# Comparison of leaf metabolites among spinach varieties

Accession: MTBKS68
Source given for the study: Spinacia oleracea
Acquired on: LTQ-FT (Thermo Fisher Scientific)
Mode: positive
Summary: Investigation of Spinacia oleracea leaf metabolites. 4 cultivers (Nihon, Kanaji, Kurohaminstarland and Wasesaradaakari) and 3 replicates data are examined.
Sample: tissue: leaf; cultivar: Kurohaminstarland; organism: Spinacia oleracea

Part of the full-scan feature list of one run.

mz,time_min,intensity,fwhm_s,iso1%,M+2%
1124.618,51.73,1.0e4,68,-,-
376.023,51.73,4.7e3,16,-,-
618.430,51.73,3.2e3,13,-,-
644.591,51.76,1.8e4,94,-,-
188.019,51.76,1.5e4,30,-,-
824.554,51.76,1.4e4,15,-,-
189.018,51.76,1.1e4,10,-,-
304.641,51.76,1.1e4,71,-,-
845.482,51.76,6.9e3,12,-,-
117.590,51.76,5.9e3,14,-,-
188.017,51.79,6.6e3,62,-,-
610.306,51.79,4.5e3,22,-,-
541.281,51.82,1.1e4,26,-,-
380.040,51.85,6.6e3,31,-,-
829.509,51.87,9.4e3,15,-,-
1133.741,51.87,6.6e3,15,-,-
1286.168,51.90,1.8e4,79,-,-
886.555,51.90,6.0e3,7,-,-
759.556,51.90,5.1e3,8,-,-
380.023,51.93,8.6e3,79,-,-
1041.842,51.93,7.0e3,14,-,-
381.035,51.96,2.2e4,13,-,-
607.264,51.96,1.7e4,37,-,-
553.261,51.96,1.5e4,33,-,-
1084.690,51.96,7.2e3,15,-,-
570.325,51.96,6.3e3,18,95,-
379.286,51.96,4.8e3,18,-,-
304.646,51.96,3.7e3,10,-,-
1103.703,51.99,5.3e3,26,-,-
235.182,52.01,2.3e4,10,-,-
610.267,52.01,6.6e3,91,-,-
610.211,52.01,5.3e3,46,-,-
780.526,52.04,1.3e4,15,-,-
1101.719,52.04,8.6e3,15,-,-
742.538,52.04,7.6e3,30,-,-
608.267,52.04,6.8e3,32,-,-
612.206,52.04,6.5e3,12,-,-
984.353,52.07,1.1e4,41,-,-
600.412,52.07,6.4e3,21,-,-
612.289,52.07,6.0e3,48,-,-
888.572,52.09,9.3e3,42,-,-
394.329,52.09,9.0e3,25,-,-
618.421,52.09,8.9e3,20,-,-
778.510,52.12,1.7e4,17,-,-
811.918,52.12,1.0e4,10,-,-
189.018,52.12,9.8e3,17,-,-
1106.671,52.12,9.2e3,31,-,-
394.334,52.12,6.2e3,22,-,-
619.436,52.18,1.8e4,19,-,-
783.466,52.18,1.8e4,15,56,-
792.526,52.18,1.1e4,19,-,-
1125.610,52.18,3.4e3,12,-,-
617.420,52.21,2.9e4,31,22,-
266.232,52.21,1.6e4,34,-,-
583.414,52.21,1.4e4,14,-,-
419.294,52.21,1.4e4,10,-,-
1139.583,52.24,5.4e3,10,-,-
799.439,52.27,1.4e4,19,-,-
570.827,52.27,5.6e3,16,-,-
1114.728,52.27,5.0e3,7,-,-
304.645,52.27,4.2e3,17,-,-
1123.711,52.30,9.1e3,47,-,-
718.598,52.30,5.2e3,7,-,-
601.425,52.33,2.0e4,18,48,-
1123.613,52.33,1.4e4,104,-,-
553.595,52.33,1.2e4,12,-,-
526.432,52.33,4.4e3,7,-,-
666.603,52.36,3.4e4,236,-,-
683.074,52.36,1.5e4,26,28,-
188.019,52.36,1.1e4,21,-,-
984.852,52.36,5.7e3,20,-,-
380.042,52.36,5.0e3,16,-,-
1133.741,52.42,6.1e3,21,-,-
376.023,52.42,4.5e3,16,-,-
607.255,52.44,4.4e4,12,47,-
1126.687,52.44,1.1e4,21,-,-
1101.720,52.44,8.0e3,18,-,-
189.018,52.44,7.9e3,21,-,-
223.456,52.44,6.7e3,16,-,-
888.573,52.44,6.1e3,49,-,-
561.842,52.44,4.8e3,14,-,-
379.038,52.47,4.8e4,33,-,-
609.263,52.47,2.5e4,7,-,-
609.310,52.47,4.3e3,14,-,-
699.596,52.50,9.1e3,66,-,-
470.357,52.50,7.5e3,46,-,-
1139.592,52.50,5.3e3,32,-,-
304.637,52.53,7.2e3,35,-,-
653.572,52.53,7.0e3,58,-,-
377.032,52.53,6.6e3,54,-,-
378.031,52.56,2.5e4,27,-,-
610.305,52.56,3.7e3,20,-,-
188.020,52.59,9.1e3,20,-,-
377.047,52.63,4.7e3,20,-,-
188.019,52.66,1.2e4,30,-,-
811.918,52.66,1.0e4,58,-,-
783.465,52.66,9.5e3,13,-,-
394.325,52.66,8.6e3,24,-,-
1122.645,52.66,7.2e3,70,-,-
1219.777,52.66,5.6e3,11,-,-
